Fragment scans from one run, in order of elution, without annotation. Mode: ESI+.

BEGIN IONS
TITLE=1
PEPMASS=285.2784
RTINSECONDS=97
95.078 762
111.139 847
158.120 593
163.142 796
177.164 796
194.899 999
201.195 389
224.095 880
227.055 203
236.876 102
241.954 610
243.244 643
261.192 339
283.020 762
283.139 796
283.291 271
283.720 508
END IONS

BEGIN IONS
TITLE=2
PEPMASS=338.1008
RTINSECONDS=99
93.017 838
215.927 910
225.020 321
225.113 607
267.160 571
277.798 178
278.219 589
293.124 286
301.840 624
312.193 999
319.889 464
332.833 535
336.192 660
END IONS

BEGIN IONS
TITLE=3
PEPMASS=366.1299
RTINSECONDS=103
165.039 754
194.069 733
224.862 910
233.223 754
254.861 777
317.196 733
321.125 999
332.393 843
359.256 955
361.178 377
END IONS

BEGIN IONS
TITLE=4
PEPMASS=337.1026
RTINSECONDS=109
96.063 131
119.021 42
142.921 74
183.034 129
211.976 92
223.095 129
225.976 106
246.158 72
249.036 64
277.217 104
279.123 84
297.007 89
313.207 59
316.247 87
317.058 37
317.210 126
320.070 87
321.307 74
333.221 30
333.693 30
335.098 45
335.182 131
337.101 999
END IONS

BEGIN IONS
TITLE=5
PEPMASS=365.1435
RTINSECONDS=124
105.042 929
151.846 491
173.094 841
179.951 806
262.909 578
297.186 525
301.138 561
305.245 701
323.226 245
337.200 491
342.189 701
343.125 999
345.241 613
346.381 561
363.266 981
END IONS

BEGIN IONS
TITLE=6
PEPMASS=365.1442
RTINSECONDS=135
105.042 617
124.994 647
134.932 338
140.984 514
149.020 191
154.977 500
175.879 999
194.952 647
217.078 470
246.946 735
255.838 750
257.174 617
262.116 220
279.133 676
282.987 617
287.896 544
300.886 323
321.907 485
325.887 588
358.151 455
361.841 353
362.159 323
363.213 323
END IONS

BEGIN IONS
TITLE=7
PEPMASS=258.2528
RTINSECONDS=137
108.066 703
119.919 740
137.840 999
215.989 777
219.094 666
END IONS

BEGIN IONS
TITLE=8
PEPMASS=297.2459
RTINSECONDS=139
117.087 215
163.022 215
218.894 388
239.240 355
251.097 305
257.248 999
258.253 371
272.896 330
273.035 297
275.259 198
295.151 248
END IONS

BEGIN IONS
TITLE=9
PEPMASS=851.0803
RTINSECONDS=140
185.791 401
353.226 264
494.810 333
551.433 284
631.007 392
651.565 421
666.505 362
709.915 274
741.943 333
744.635 294
785.769 392
807.992 999
809.028 519
809.246 304
832.839 284
END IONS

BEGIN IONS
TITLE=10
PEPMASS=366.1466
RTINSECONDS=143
151.004 408
181.098 693
211.010 958
229.988 897
243.098 877
244.991 999
259.089 489
264.768 775
280.168 938
326.185 367
361.345 510
363.053 775
364.249 326
364.382 510
END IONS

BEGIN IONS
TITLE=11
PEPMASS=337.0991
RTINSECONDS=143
101.944 244
173.042 229
180.149 244
209.077 250
211.771 213
268.238 197
275.133 202
285.275 159
291.235 202
294.113 218
315.175 207
319.284 186
320.074 133
321.896 53
324.175 144
326.310 112
329.670 165
337.101 999
END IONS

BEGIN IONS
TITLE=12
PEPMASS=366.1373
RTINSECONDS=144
129.053 337
140.998 511
153.082 476
238.066 662
239.256 325
252.927 453
279.166 569
282.184 372
283.121 430
299.179 558
319.021 523
319.277 465
319.839 441
324.390 70
325.068 476
342.167 349
343.169 523
344.974 407
360.331 116
361.144 314
363.265 302
366.136 999
END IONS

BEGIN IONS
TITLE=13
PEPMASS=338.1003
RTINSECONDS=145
131.003 392
164.043 963
181.084 714
218.094 500
223.938 999
223.982 606
224.096 606
231.155 963
243.287 874
259.913 749
271.875 482
272.985 838
278.120 838
279.199 999
281.182 678
292.031 803
295.189 660
299.145 553
307.028 696
311.178 892
315.670 642
317.998 767
319.665 660
320.192 392
321.322 339
331.204 678
333.010 571
336.222 589
END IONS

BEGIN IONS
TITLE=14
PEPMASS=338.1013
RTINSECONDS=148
84.082 653
151.932 999
225.119 653
250.861 749
264.137 557
290.258 711
291.059 423
313.140 615
322.321 634
331.853 192
336.291 596
END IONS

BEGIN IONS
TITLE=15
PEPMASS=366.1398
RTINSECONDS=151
137.128 593
203.037 745
205.264 186
223.024 677
237.035 576
243.101 762
301.017 999
301.138 846
323.244 610
329.103 830
343.066 711
361.314 237
366.141 846
END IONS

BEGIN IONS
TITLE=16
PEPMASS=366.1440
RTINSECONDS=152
107.968 286
140.956 219
149.010 185
223.095 202
252.048 191
264.949 129
285.275 247
311.986 95
314.843 129
315.744 107
318.989 185
321.061 208
327.037 174
329.164 269
341.213 230
361.390 79
363.095 179
364.397 56
366.139 999
END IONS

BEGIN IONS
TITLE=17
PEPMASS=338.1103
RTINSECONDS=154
127.146 490
142.140 924
199.916 999
255.046 471
281.162 735
290.757 396
297.104 339
319.398 754
320.170 547
336.028 358
END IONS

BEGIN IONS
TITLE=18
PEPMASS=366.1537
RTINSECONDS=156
186.084 490
243.097 901
252.076 686
273.703 470
295.014 999
307.258 490
323.233 647
326.372 470
END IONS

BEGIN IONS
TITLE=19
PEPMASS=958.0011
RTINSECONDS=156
277.138 555
441.162 684
443.058 647
589.413 611
616.013 537
624.984 814
670.952 703
684.865 574
700.428 740
702.257 444
702.505 777
709.512 629
734.001 481
737.088 647
758.165 611
782.019 980
792.966 999
799.053 333
826.127 629
837.003 555
876.722 814
893.979 666
917.128 740
922.990 684
923.032 426
928.749 407
940.975 721
958.003 740
END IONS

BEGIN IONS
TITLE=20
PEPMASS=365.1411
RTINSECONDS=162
88.035 764
124.050 881
139.037 646
151.092 705
155.108 509
236.056 881
251.050 705
253.088 568
259.089 333
275.101 744
281.125 489
300.010 646
301.093 705
302.116 588
317.122 392
317.200 705
340.219 724
341.865 607
349.939 999
END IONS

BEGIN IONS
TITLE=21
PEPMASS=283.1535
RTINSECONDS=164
103.078 194
121.099 253
130.999 199
134.163 190
149.131 172
223.093 190
243.231 176
256.131 203
263.119 99
267.059 113
267.131 127
267.167 212
268.049 235
281.134 145
283.151 999
END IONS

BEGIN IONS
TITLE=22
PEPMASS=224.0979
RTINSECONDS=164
74.935 438
97.996 408
118.925 611
131.971 224
132.963 347
135.050 999
141.962 306
144.822 581
151.165 122
165.016 336
179.159 122
192.028 418
205.090 489
207.096 367
END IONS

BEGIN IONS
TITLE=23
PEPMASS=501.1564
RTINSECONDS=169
136.100 71
139.004 101
185.116 63
221.013 76
241.144 109
244.055 103
295.860 122
299.148 120
325.096 101
328.046 133
328.230 131
357.097 125
361.106 44
367.237 106
373.138 73
385.218 60
413.137 117
415.057 76
441.660 125
445.256 106
448.150 93
455.168 63
457.046 79
457.319 54
484.167 109
490.596 95
499.165 131
501.160 999
END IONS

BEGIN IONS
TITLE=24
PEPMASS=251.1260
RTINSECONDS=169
79.042 304
136.102 78
161.059 239
189.089 138
195.060 138
219.979 147
235.084 147
249.067 175
249.108 189
249.140 147
251.126 999
END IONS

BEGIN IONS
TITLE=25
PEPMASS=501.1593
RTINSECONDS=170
137.056 130
138.064 159
139.020 153
153.842 118
167.039 107
178.082 136
178.996 115
217.157 101
218.974 92
225.223 147
231.131 92
233.114 110
242.152 90
263.106 101
283.151 98
296.247 153
312.119 118
317.083 107
343.118 90
352.098 104
362.000 153
365.134 121
395.022 98
430.137 104
455.193 124
493.337 95
499.426 98
501.160 999
END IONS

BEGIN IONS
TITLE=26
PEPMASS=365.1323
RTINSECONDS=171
160.897 99
241.066 133
250.083 94
253.101 88
253.133 108
274.058 153
277.105 54
283.999 88
291.120 108
308.166 111
333.138 114
357.218 105
365.136 999
END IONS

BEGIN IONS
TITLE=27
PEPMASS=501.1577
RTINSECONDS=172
195.890 104
205.978 97
209.979 79
241.142 78
275.256 74
281.122 62
281.322 71
283.128 86
286.163 66
291.086 58
291.127 83
298.842 62
305.704 92
307.147 66
324.691 60
332.949 70
339.298 66
373.138 79
379.063 68
386.133 84
418.360 62
446.505 91
455.283 58
461.064 65
498.164 71
499.124 58
499.190 63
501.159 999
END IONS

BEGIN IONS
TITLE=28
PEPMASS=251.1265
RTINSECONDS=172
145.062 69
169.117 220
189.061 174
189.089 60
190.100 183
205.105 160
208.137 188
215.834 92
241.868 101
242.066 225
249.080 115
249.114 202
249.120 142
249.131 170
251.126 999
END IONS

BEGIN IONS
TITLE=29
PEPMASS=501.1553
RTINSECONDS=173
124.909 79
166.068 78
174.096 62
179.071 85
179.866 78
205.013 66
225.100 91
226.108 74
241.142 90
283.150 69
289.086 60
303.027 62
316.828 86
341.075 67
352.126 66
375.101 64
413.469 64
447.081 88
453.068 69
477.403 81
478.060 62
483.458 71
498.154 93
498.492 86
499.178 66
499.270 140
499.586 98
501.155 999
END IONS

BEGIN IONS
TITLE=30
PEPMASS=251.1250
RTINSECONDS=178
107.046 97
110.103 126
111.076 77
120.087 77
121.064 115
133.061 106
135.031 117
153.095 66
160.027 139
163.038 84
165.044 75
178.084 90
183.107 75
193.097 128
193.155 101
195.091 97
204.045 119
204.082 79
206.072 104
211.151 73
214.132 84
218.170 79
222.074 119
229.074 106
232.085 97
235.142 93
249.118 106
251.123 999
END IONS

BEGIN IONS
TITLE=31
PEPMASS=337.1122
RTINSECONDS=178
111.051 122
137.091 108
146.024 111
225.050 102
244.104 94
245.159 166
251.290 152
279.292 113
294.000 86
299.021 44
299.361 113
301.151 100
304.022 77
319.170 113
321.136 141
335.142 91
335.222 55
337.109 999
END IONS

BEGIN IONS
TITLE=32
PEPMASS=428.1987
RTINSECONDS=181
137.063 500
179.071 300
184.075 391
213.033 241
227.154 275
228.118 333
234.984 325
250.187 350
255.071 333
261.121 291
284.183 375
285.093 308
290.079 241
322.139 408
324.197 258
329.063 350
366.928 258
377.194 275
385.077 416
397.026 333
409.669 308
413.097 283
425.174 300
425.227 258
426.184 275
426.233 275
426.307 266
428.198 999
END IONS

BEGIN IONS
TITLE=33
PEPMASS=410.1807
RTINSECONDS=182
119.086 982
155.106 771
241.134 491
242.140 789
251.091 771
268.078 876
279.166 491
291.008 876
299.166 578
307.101 578
313.196 386
318.051 596
332.132 684
333.123 912
335.110 456
338.708 648
341.222 473
344.081 473
350.106 946
370.869 526
376.691 999
395.082 508
407.220 719
408.120 982
END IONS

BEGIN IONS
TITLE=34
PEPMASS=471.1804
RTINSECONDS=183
81.037 107
107.946 749
168.047 553
201.040 874
206.235 464
227.073 660
251.113 856
265.134 660
275.081 375
283.141 464
285.110 874
303.134 357
317.083 571
341.229 517
351.135 767
358.083 713
393.126 999
400.205 446
412.074 535
425.157 749
440.118 589
449.344 963
451.181 642
452.133 553
453.170 446
468.181 678
469.206 285
END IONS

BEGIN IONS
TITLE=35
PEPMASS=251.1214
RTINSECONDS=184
157.090 248
162.990 428
163.076 406
169.116 300
173.045 308
175.106 345
178.066 218
193.058 428
206.086 210
209.117 338
216.967 263
233.111 263
242.078 278
244.033 345
246.989 255
249.071 330
249.113 999
END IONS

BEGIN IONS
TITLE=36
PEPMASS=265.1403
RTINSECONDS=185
76.932 306
82.962 239
95.088 328
123.120 268
128.058 276
131.090 358
142.079 336
157.105 276
173.060 261
173.128 373
187.066 283
199.100 373
205.102 462
207.094 231
207.116 350
211.111 298
214.986 306
222.107 231
225.089 358
229.120 209
235.093 276
247.124 291
249.117 395
252.070 320
263.067 224
263.096 336
263.125 283
265.139 999
END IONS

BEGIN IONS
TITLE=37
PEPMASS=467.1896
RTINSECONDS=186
153.128 255
158.112 233
166.153 94
177.909 33
184.011 194
223.069 222
285.097 216
292.051 305
295.114 211
309.145 283
338.052 161
341.961 89
355.230 261
373.707 200
381.209 150
383.166 117
390.014 183
402.039 139
407.135 194
411.880 216
423.202 133
423.964 189
425.498 161
426.163 333
438.166 228
464.163 216
465.012 111
467.190 999
END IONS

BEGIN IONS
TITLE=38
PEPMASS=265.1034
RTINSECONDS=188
102.042 616
103.056 550
115.074 999
121.062 749
121.917 633
138.102 866
147.043 699
148.083 633
155.046 533
157.080 816
160.045 533
161.059 716
162.992 766
184.981 916
187.080 766
199.112 816
204.982 666
205.079 849
207.056 916
217.074 616
223.872 749
227.130 633
228.046 899
231.143 966
249.118 783
249.149 583
256.045 733
263.124 799
END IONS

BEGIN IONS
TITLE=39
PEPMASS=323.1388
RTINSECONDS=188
119.082 754
124.991 929
143.114 876
149.015 631
167.078 876
179.107 579
181.079 894
183.100 701
193.053 596
200.068 771
205.085 508
209.120 649
213.181 544
231.119 631
235.109 719
250.080 859
254.846 719
269.112 736
271.094 544
277.174 631
283.064 999
287.063 561
292.061 859
303.155 719
303.293 754
306.135 579
307.052 526
321.139 771
END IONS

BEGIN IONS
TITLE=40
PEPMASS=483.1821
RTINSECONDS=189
133.054 167
136.109 167
140.040 220
152.043 216
168.093 211
181.054 343
181.232 198
185.089 189
223.078 207
238.100 172
250.084 198
265.082 189
265.147 172
267.150 172
283.144 207
315.118 220
316.127 198
330.078 207
339.081 172
365.127 180
373.730 176
392.656 189
401.668 176
422.158 154
441.133 158
448.977 167
463.156 233
483.178 999
END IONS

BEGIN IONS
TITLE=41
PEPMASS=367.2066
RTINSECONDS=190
145.102 148
159.914 122
165.054 179
183.032 170
187.107 157
197.047 183
217.151 183
234.119 153
235.121 122
239.206 153
243.104 157
247.127 196
248.126 122
250.146 131
257.914 148
276.158 148
282.174 170
306.254 135
309.152 157
311.104 222
312.186 118
313.196 196
325.226 161
337.226 183
351.116 148
365.131 999
365.188 118
367.209 218
END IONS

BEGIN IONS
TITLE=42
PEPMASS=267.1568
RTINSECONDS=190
91.054 76
93.036 102
112.995 110
129.069 102
137.063 80
137.093 84
141.064 94
157.065 86
173.055 88
183.935 102
187.115 82
192.075 88
203.069 88
206.063 86
213.117 104
222.118 88
224.089 86
227.064 80
231.149 98
232.161 122
238.118 94
249.112 165
249.148 180
250.112 102
251.138 92
265.104 110
265.141 289
267.154 999
END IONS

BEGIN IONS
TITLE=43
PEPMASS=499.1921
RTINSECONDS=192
80.924 341
119.047 302
131.083 201
137.060 341
181.047 356
236.937 341
266.958 155
267.157 294
270.047 349
271.098 240
272.102 310
292.130 279
296.990 271
299.124 372
310.080 364
313.091 302
323.237 318
326.199 279
343.044 170
343.096 271
417.115 302
431.914 70
435.271 294
438.020 310
497.200 279
497.257 256
499.193 999
END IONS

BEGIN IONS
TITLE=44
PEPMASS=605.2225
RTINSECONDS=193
149.054 303
211.143 357
266.939 357
268.127 259
274.059 419
279.146 312
291.117 348
301.138 294
308.023 410
312.074 321
321.115 348
325.161 490
349.191 285
352.161 303
365.139 437
400.114 285
408.120 419
425.334 321
444.115 428
462.086 285
463.314 330
468.147 303
504.666 508
559.276 277
591.145 392
603.051 294
603.214 999
605.223 955
END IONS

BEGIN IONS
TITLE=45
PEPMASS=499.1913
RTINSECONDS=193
83.058 247
109.026 316
137.060 752
158.997 228
181.050 266
195.088 285
197.078 253
221.082 247
239.059 272
257.133 247
261.073 291
265.131 240
271.095 228
273.107 234
294.106 221
298.154 247
301.204 196
323.122 291
325.082 202
327.084 266
343.105 266
344.114 360
404.069 398
404.213 234
485.123 234
496.242 202
497.280 202
499.194 999
END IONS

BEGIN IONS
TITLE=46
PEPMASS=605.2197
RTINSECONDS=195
97.078 133
142.895 133
154.059 127
181.055 169
262.128 133
265.111 130
293.073 124
309.152 127
335.146 130
337.116 124
351.172 205
365.073 176
365.134 202
380.148 163
381.111 179
424.214 189
427.100 150
437.108 176
442.150 120
447.047 124
469.172 156
490.666 156
501.304 153
524.079 130
599.025 137
601.985 127
603.206 400
605.219 999
END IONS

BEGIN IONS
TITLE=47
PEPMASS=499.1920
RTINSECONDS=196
125.063 235
125.856 229
137.100 364
140.043 253
151.045 212
163.106 235
179.076 247
181.058 241
182.050 223
185.084 317
253.139 212
259.079 294
267.145 405
283.151 194
291.100 235
295.076 200
295.114 323
308.176 253
323.233 188
324.111 241
332.121 206
338.829 329
367.115 223
381.116 212
401.122 194
455.236 194
497.129 247
499.199 999
END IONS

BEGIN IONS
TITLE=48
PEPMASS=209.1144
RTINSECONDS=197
99.076 182
107.087 157
109.067 89
109.103 157
121.066 143
145.050 136
151.060 178
151.102 132
153.095 171
165.047 150
165.113 136
170.050 218
173.137 175
174.010 82
174.951 143
175.090 171
175.125 121
179.084 157
188.088 150
190.094 182
191.103 125
191.161 153
192.108 143
193.155 96
197.087 125
199.070 96
207.099 293
209.114 999
END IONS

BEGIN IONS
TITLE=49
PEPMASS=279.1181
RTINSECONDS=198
132.085 463
141.129 478
160.978 825
163.079 840
181.120 449
191.026 565
200.062 637
200.973 376
203.089 709
209.118 406
236.089 594
245.048 507
261.099 637
263.132 724
277.148 536
279.116 999
END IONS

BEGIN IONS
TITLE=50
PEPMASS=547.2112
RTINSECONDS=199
136.993 167
208.074 129
210.074 225
223.036 148
225.941 134
227.139 148
229.928 172
267.164 186
305.139 229
321.164 148
418.185 253
427.170 244
434.727 239
441.238 177
489.838 143
491.703 57
510.324 81
510.490 86
512.160 62
513.093 76
518.839 67
529.131 158
544.226 72
545.178 177
545.185 163
545.228 163
545.276 110
547.210 999
END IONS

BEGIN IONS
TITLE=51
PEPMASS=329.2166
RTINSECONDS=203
105.037 495
124.123 447
127.058 325
135.085 463
137.054 512
156.087 349
165.131 357
182.085 325
189.091 439
193.125 341
211.077 463
211.172 374
223.066 325
227.103 366
235.075 382
237.097 414
248.082 406
249.149 341
255.097 366
261.073 341
265.111 333
266.081 447
282.094 455
285.127 430
293.124 333
310.087 406
327.203 341
329.213 999
END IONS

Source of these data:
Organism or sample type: Homo sapiens
Instrument: maXis
Material: skin swab
Study: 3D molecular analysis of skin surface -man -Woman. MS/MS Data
